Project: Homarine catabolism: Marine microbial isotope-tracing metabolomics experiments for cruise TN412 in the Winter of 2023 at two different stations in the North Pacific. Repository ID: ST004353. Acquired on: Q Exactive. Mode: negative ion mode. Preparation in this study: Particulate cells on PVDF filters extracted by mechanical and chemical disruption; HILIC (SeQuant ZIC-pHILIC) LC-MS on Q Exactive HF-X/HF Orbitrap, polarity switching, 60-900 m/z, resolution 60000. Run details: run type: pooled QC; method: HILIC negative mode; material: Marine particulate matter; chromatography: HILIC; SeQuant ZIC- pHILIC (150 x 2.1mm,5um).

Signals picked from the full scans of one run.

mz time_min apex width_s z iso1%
215.068 6.62 9.3e4 8 - -
165.041 6.62 9.2e4 5 - -
153.066 6.62 9.0e4 12 - -
226.109 6.62 8.9e4 3 - -
149.035 6.62 8.8e4 9 - -
187.081 6.62 8.7e4 5 - -
160.070 6.62 8.7e4 6 - -
242.105 6.62 8.7e4 8 - -
125.054 6.62 8.2e4 7 - -
155.045 6.62 7.9e4 3 - -
164.057 6.62 7.7e4 8 - -
266.116 6.62 7.5e4 5 - -
97.051 6.62 7.4e4 5 - -
246.930 6.62 7.3e4 14 - -
92.013 6.62 7.3e4 17 - -
253.121 6.62 7.2e4 6 - -
114.935 6.62 7.2e4 32 - -
253.084 6.62 6.8e4 4 - -
129.045 6.62 6.7e4 8 - -
195.067 6.62 6.5e4 11 - -
264.100 6.62 6.4e4 5 - -
153.030 6.62 5.4e4 38 - -
61.010 6.62 5.3e4 14 - -
153.077 6.62 5.1e4 12 - -
226.085 6.62 4.9e4 8 - -
181.051 6.62 4.7e4 8 - -
199.170 6.62 4.7e4 11 - -
119.024 6.64 4.2e5 7 - -
121.040 6.64 4.1e5 10 - -
179.057 6.64 3.9e5 5 - -
160.062 6.64 3.8e5 7 - -
225.089 6.64 3.7e5 6 - -
160.051 6.64 3.2e5 7 - -
84.019 6.64 3.1e5 8 - -
94.040 6.64 3.1e5 6 - -
191.093 6.64 2.5e5 6 - -
152.046 6.64 2.5e5 7 - -
117.020 6.64 2.5e5 7 - -
178.061 6.64 2.4e5 7 - -
98.035 6.64 2.0e5 10 - -
119.048 6.64 1.9e5 6 - -
158.072 6.64 1.7e5 8 - -
193.073 6.64 1.7e5 6 - -
199.073 6.64 1.7e5 5 - -
123.019 6.64 1.7e5 9 - -
205.073 6.64 1.7e5 7 - -
96.008 6.64 1.7e5 9 - -
95.060 6.64 1.7e5 8 - -
110.071 6.64 1.6e5 6 - -
154.061 6.64 1.6e5 5 - -
176.082 6.64 1.5e5 7 - -
196.062 6.64 1.5e5 8 - -
239.105 6.64 1.5e5 7 - -
141.066 6.64 1.3e5 5 - -
143.035 6.64 1.3e5 7 - -
187.073 6.64 1.3e5 6 - -
200.057 6.64 1.3e5 7 - -
152.082 6.64 1.2e5 5 - -
176.057 6.64 1.2e5 7 - -
190.062 6.64 1.2e5 4 - -
231.100 6.64 1.1e5 7 - -
217.084 6.64 1.1e5 5 - -
180.077 6.64 1.1e5 7 - -
140.977 6.64 1.0e5 6 - -
257.116 6.64 1.0e5 7 - -
179.093 6.64 8.9e4 8 - -
246.100 6.64 8.8e4 8 - -
224.094 6.64 8.2e4 8 - -
182.047 6.64 8.1e4 8 - -
219.088 6.64 8.0e4 11 - -
176.094 6.64 7.8e4 11 - -
64.018 6.64 7.7e4 16 - -
96.987 6.64 7.7e4 21 - -
251.105 6.64 7.3e4 10 - -
185.046 6.64 7.3e4 9 - -
506.832 6.64 6.9e4 36 - -
203.057 6.64 6.5e4 24 - -
160.087 6.64 6.2e4 14 - -
181.073 6.64 5.9e4 10 - -
270.111 6.64 5.9e4 5 - -
194.057 6.64 5.2e4 8 - -
216.052 6.64 5.1e4 4 - -
203.068 6.64 5.0e4 8 - -
107.037 6.65 1.8e5 19 - -
440.861 6.65 8.9e4 45 - -
61.036 6.65 7.9e4 18 - -
101.034 6.65 5.1e4 6 - -
232.084 6.67 1.0e5 8 - -
151.070 6.67 6.0e4 8 - -
112.998 6.67 5.3e4 41 - -
76.969 6.69 4.4e5 113 - -
61.017 6.70 3.7e5 19 - -
89.023 6.70 2.6e5 5 - -
64.005 6.72 7.1e4 18 - -
146.965 6.73 6.1e4 19 - -
336.328 6.73 5.5e4 14 - -
367.882 6.75 6.0e4 15 - -
79.956 6.78 6.9e4 28 - -
239.140 6.78 5.8e4 17 - -
214.081 6.81 1.3e5 10 - -
76.987 6.89 5.3e5 8 - -
61.017 6.89 2.8e5 8 - -
134.046 6.89 4.8e4 5 - -
347.886 6.90 6.9e4 18 - -
214.082 6.93 1.0e5 6 - -
190.062 6.93 5.9e4 15 - -
61.001 6.95 4.2e5 26 - -
168.049 6.95 1.0e5 35 - -
97.051 6.95 5.1e4 13 - -
85.028 6.96 1.7e5 58 - -
85.003 6.96 9.8e4 12 - -
137.082 6.96 6.9e4 4 - -
211.911 6.96 6.2e4 8 - -
176.065 6.96 6.0e4 14 - -
293.176 6.96 5.9e4 18 - -
61.006 6.96 5.7e4 6 - -
612.797 6.96 5.0e4 18 - -
151.039 6.98 5.1e4 15 - -
169.098 6.99 1.5e5 72 - -
68.024 6.99 5.8e4 25 - -
105.032 6.99 5.2e4 7 - -
115.006 6.99 5.1e4 40 - -
114.055 6.99 4.9e4 7 - -
61.017 7.01 5.4e5 7 - -
61.027 7.01 8.7e4 9 - -
61.036 7.05 8.3e4 37 - -
61.037 7.05 5.8e4 19 - -
153.066 7.05 5.8e4 17 - -
129.030 7.05 4.7e4 11 - -
141.030 7.07 6.1e4 20 - -
230.068 7.07 4.9e4 6 - -
215.068 7.07 4.7e4 20 - -
110.043 7.10 2.4e5 33 - -
204.089 7.10 2.2e5 5 - -
201.089 7.10 1.8e5 4 - -
243.100 7.10 1.3e5 6 - -
254.116 7.10 1.2e5 6 - -
137.054 7.10 1.2e5 5 - -
241.084 7.10 1.1e5 10 - -
115.050 7.10 1.1e5 5 - -
137.082 7.10 1.1e5 5 - -
124.059 7.10 1.1e5 6 - -
126.030 7.10 1.0e5 16 - -
252.100 7.10 8.1e4 5 - -
149.071 7.10 8.0e4 8 - -
148.070 7.10 8.0e4 10 - -
131.060 7.10 7.9e4 8 - -
103.029 7.10 7.7e4 24 - -
269.116 7.10 7.7e4 15 - -
251.105 7.10 7.6e4 12 - -
219.088 7.10 7.6e4 16 - -
203.057 7.10 7.4e4 11 - -
207.088 7.10 7.2e4 12 - -
176.065 7.10 6.5e4 12 - -
149.035 7.10 6.1e4 14 - -
110.037 7.10 6.0e4 19 - -
203.068 7.10 5.9e4 5 - -
192.077 7.10 5.8e4 18 - -
134.045 7.10 5.6e4 9 - -
264.101 7.10 5.6e4 16 - -
245.116 7.10 5.6e4 9 - -
174.086 7.10 5.5e4 9 - -
239.140 7.10 5.4e4 6 - -
244.084 7.10 5.3e4 11 - -
220.084 7.10 5.1e4 16 - -
240.100 7.10 5.1e4 7 - -
61.017 7.11 5.6e5 4 - -
218.068 7.11 7.3e4 28 - -
170.072 7.11 6.4e4 12 - -
217.084 7.11 5.7e4 29 - -
188.082 7.11 5.7e4 6 - -
367.882 7.13 5.8e4 21 - -
217.073 7.13 4.8e4 14 - -
146.965 7.15 6.2e4 18 - -
61.027 7.22 8.4e4 22 - -
135.030 7.24 2.2e5 23 - -
151.039 7.24 5.6e4 7 - -
160.062 7.35 5.5e5 4 - -
200.094 7.35 5.5e5 4 - -
116.024 7.35 5.0e5 5 - -
119.024 7.35 4.9e5 5 - -
67.029 7.35 4.8e5 5 - -
202.073 7.35 4.7e5 5 - -
161.046 7.35 4.5e5 5 - -
184.062 7.35 4.2e5 5 - -
158.046 7.35 4.0e5 5 - -
98.024 7.35 4.0e5 12 - -
190.073 7.35 3.9e5 5 - -
174.078 7.35 3.8e5 5 - -
133.059 7.35 3.8e5 4 - -
187.062 7.35 3.8e5 5 - -
125.035 7.35 3.7e5 21 - -
104.024 7.35 3.7e5 4 - -
201.078 7.35 3.6e5 4 - -
225.089 7.35 3.6e5 5 - -
173.046 7.35 3.4e5 5 - -
90.970 7.35 3.4e5 5 - -
94.040 7.35 3.2e5 3 - -
216.089 7.35 3.2e5 5 - -
179.057 7.35 3.2e5 5 - -
213.089 7.35 3.2e5 5 - -
165.077 7.35 3.1e5 6 - -
183.067 7.35 3.1e5 4 - -
185.083 7.35 3.0e5 5 - -
164.082 7.35 2.9e5 5 - -
156.056 7.35 2.8e5 4 - -
178.062 7.35 2.8e5 4 - -
164.046 7.35 2.8e5 5 - -
204.089 7.35 2.7e5 5 - -
188.057 7.35 2.6e5 5 - -
151.062 7.35 2.6e5 5 - -
174.067 7.35 2.6e5 6 - -
123.067 7.35 2.5e5 5 - -
188.094 7.35 2.5e5 5 - -
166.061 7.35 2.5e5 5 - -
196.062 7.35 2.4e5 4 - -
96.959 7.35 2.4e5 4 - -
228.089 7.35 2.3e5 5 - -
147.030 7.35 2.2e5 5 - -
94.004 7.35 2.2e5 5 - -
138.030 7.35 2.2e5 5 - -
150.030 7.35 2.1e5 5 - -
230.105 7.35 2.1e5 4 - -
192.089 7.35 2.1e5 5 - -
201.089 7.35 2.0e5 4 - -
211.073 7.35 2.0e5 5 - -
137.046 7.35 2.0e5 5 - -
119.035 7.35 2.0e5 4 - -
218.105 7.35 2.0e5 4 - -
146.055 7.35 2.0e5 5 - -
205.073 7.35 1.9e5 4 - -
180.958 7.35 1.9e5 4 - -
203.093 7.35 1.9e5 5 - -
193.073 7.35 1.9e5 5 - -
117.020 7.35 1.9e5 6 - -
255.100 7.35 1.9e5 4 - -
254.116 7.35 1.9e5 3 - -
159.030 7.35 1.9e5 6 - -
149.082 7.35 1.8e5 5 - -
151.050 7.35 1.8e5 4 - -
200.057 7.35 1.8e5 5 - -
219.089 7.35 1.8e5 6 - -
239.105 7.35 1.8e5 4 - -
126.066 7.35 1.8e5 4 - -
110.024 7.35 1.8e5 5 - -
176.082 7.35 1.7e5 5 - -
152.082 7.35 1.7e5 4 - -
191.057 7.35 1.7e5 5 - -
137.082 7.35 1.7e5 4 - -
99.055 7.35 1.7e5 5 - -
241.084 7.35 1.7e5 4 - -
110.071 7.35 1.6e5 4 - -
119.048 7.35 1.6e5 5 - -
237.089 7.35 1.6e5 5 - -
176.094 7.35 1.6e5 3 - -
155.036 7.35 1.5e5 6 - -
158.035 7.35 1.5e5 4 - -
229.084 7.35 1.5e5 5 - -
132.019 7.35 1.5e5 5 - -
223.073 7.35 1.5e5 5 - -
178.073 7.35 1.5e5 5 - -
230.068 7.35 1.4e5 6 - -
123.030 7.35 1.4e5 5 - -
214.109 7.35 1.4e5 6 - -
143.035 7.35 1.3e5 6 - -
108.044 7.35 1.3e5 5 - -
93.028 7.35 1.3e5 5 - -
217.073 7.35 1.3e5 5 - -
187.073 7.35 1.3e5 8 - -
137.071 7.35 1.3e5 9 - -
217.084 7.35 1.3e5 5 - -
129.045 7.35 1.3e5 7 - -
176.046 7.35 1.2e5 4 - -
170.047 7.35 1.2e5 6 - -
242.105 7.35 1.2e5 5 - -
135.019 7.35 1.2e5 7 - -
149.035 7.35 1.2e5 9 - -
218.068 7.35 1.1e5 8 - -
224.094 7.35 1.1e5 5 - -
226.073 7.35 1.1e5 5 - -
187.098 7.35 1.1e5 7 - -
172.051 7.35 1.1e5 7 - -
199.062 7.35 1.1e5 5 - -
164.057 7.35 1.0e5 6 - -
162.030 7.35 1.0e5 4 - -
207.088 7.35 1.0e5 6 - -
269.116 7.35 1.0e5 9 - -
197.083 7.35 9.7e4 5 - -
215.069 7.35 9.6e4 5 - -
182.047 7.35 9.6e4 5 - -
103.029 7.35 9.4e4 13 - -
232.084 7.35 9.3e4 7 - -
202.109 7.35 9.1e4 7 - -
93.019 7.35 9.0e4 5 - -
151.070 7.35 9.0e4 6 - -
132.039 7.35 9.0e4 14 - -
189.089 7.35 8.9e4 19 - -
96.019 7.35 8.7e4 9 - -
165.041 7.35 8.6e4 8 - -
144.019 7.35 8.3e4 5 - -
240.100 7.35 8.2e4 8 - -
205.109 7.35 8.0e4 9 - -
226.084 7.35 7.8e4 5 - -
61.004 7.35 7.8e4 24 - -
251.105 7.35 7.5e4 8 - -
153.077 7.35 7.1e4 5 - -
153.030 7.35 7.0e4 23 - -
92.013 7.35 6.4e4 26 - -
240.089 7.35 6.2e4 13 - -
131.060 7.35 6.1e4 29 - -
114.935 7.35 5.9e4 17 - -
239.140 7.35 5.7e4 14 - -
212.017 7.35 5.4e4 21 - -
226.110 7.35 5.2e4 6 - -
191.093 7.36 2.3e5 5 - -
168.077 7.36 7.5e4 7 - -
140.977 7.36 7.2e4 7 - -
155.045 7.36 6.6e4 6 - -
336.328 7.36 4.9e4 5 - -
118.004 7.38 5.5e4 14 - -
87.019 7.41 5.0e4 5 - -
61.001 7.42 4.0e5 41 - -
100.998 7.42 6.0e4 10 - -
214.082 7.46 1.2e5 17 - -
61.004 7.46 5.5e4 4 - -
152.001 7.47 6.2e4 22 - -
284.268 7.50 6.3e4 6 - -
312.902 7.50 4.7e4 6 - -
101.023 7.52 6.7e4 85 - -
61.036 7.52 6.6e4 7 - -
471.943 7.52 5.8e4 5 - -
506.833 7.52 5.6e4 30 - -
64.018 7.52 4.9e4 5 - -
251.105 7.52 4.9e4 10 - -
84.020 7.53 1.3e5 6 - -
226.073 7.53 9.0e4 4 - -
110.071 7.53 8.5e4 7 - -
61.027 7.53 8.4e4 14 - -
257.116 7.53 7.6e4 9 - -
115.014 7.53 6.6e4 52 - -
80.964 7.55 5.3e5 4 - -
107.037 7.56 1.3e5 11 - -
93.019 7.56 7.0e4 8 - -
130.086 7.58 2.9e5 16 - -
163.098 7.59 6.0e4 4 - -
239.140 7.63 5.4e4 19 - -
83.032 7.63 5.2e4 33 - -
89.023 7.64 1.9e5 25 - -
76.990 7.64 4.8e4 8 - -
234.099 7.64 4.7e4 7 - -
155.082 7.67 5.2e4 19 - -
170.996 7.70 5.9e4 81 - -
312.902 7.70 5.8e4 6 - -
154.086 7.70 5.6e4 19 - -
336.889 7.70 4.9e4 7 - -
61.027 7.72 6.9e4 20 - -
100.998 7.72 5.8e4 7 - -
158.054 7.72 5.0e4 18 - -
96.032 7.72 4.7e4 8 - -
146.965 7.73 6.2e4 15 - -
180.052 7.75 6.3e4 8 - -
207.088 7.75 5.2e4 17 - -
80.964 7.76 5.1e5 21 - -
93.033 7.78 2.8e5 51 - -
215.105 7.78 5.9e4 14 - -
506.832 7.78 5.4e4 10 - -
268.925 7.78 5.4e4 18 - -
110.071 7.80 6.1e4 29 - -
223.073 7.80 6.0e4 21 - -
170.072 7.80 5.7e4 20 - -
197.083 7.80 5.3e4 33 - -
164.065 7.80 5.0e4 18 - -
126.066 7.81 6.4e4 14 - -
214.109 7.81 6.0e4 8 - -
254.116 7.81 5.7e4 10 - -
179.057 7.83 1.5e5 9 - -
165.041 7.83 6.2e4 13 - -
185.046 7.83 5.2e4 13 - -
312.011 7.83 4.7e4 7 - -
75.993 7.84 6.9e4 23 - -
148.070 7.84 6.3e4 26 - -
217.073 7.84 6.2e4 9 - -
61.006 7.84 5.1e4 5 - -
145.983 7.84 5.0e4 9 - -
231.100 7.84 4.8e4 12 - -
269.116 7.84 4.7e4 12 - -
66.017 7.87 7.4e4 13 - -
135.038 7.87 5.8e4 15 - -
64.005 7.87 5.6e4 9 - -
117.020 7.93 8.4e4 5 - -
172.957 7.93 7.7e4 23 - -
211.912 7.93 5.3e4 20 - -
61.017 7.95 4.1e5 6 - -
61.017 8.01 4.5e5 8 - -
130.086 8.01 1.4e5 14 - -
210.059 8.02 1.9e5 27 - -
214.080 8.02 1.3e5 7 - -
116.071 8.04 2.9e5 14 - -
61.002 8.04 2.6e5 4 - -
93.019 8.04 6.4e4 21 - -
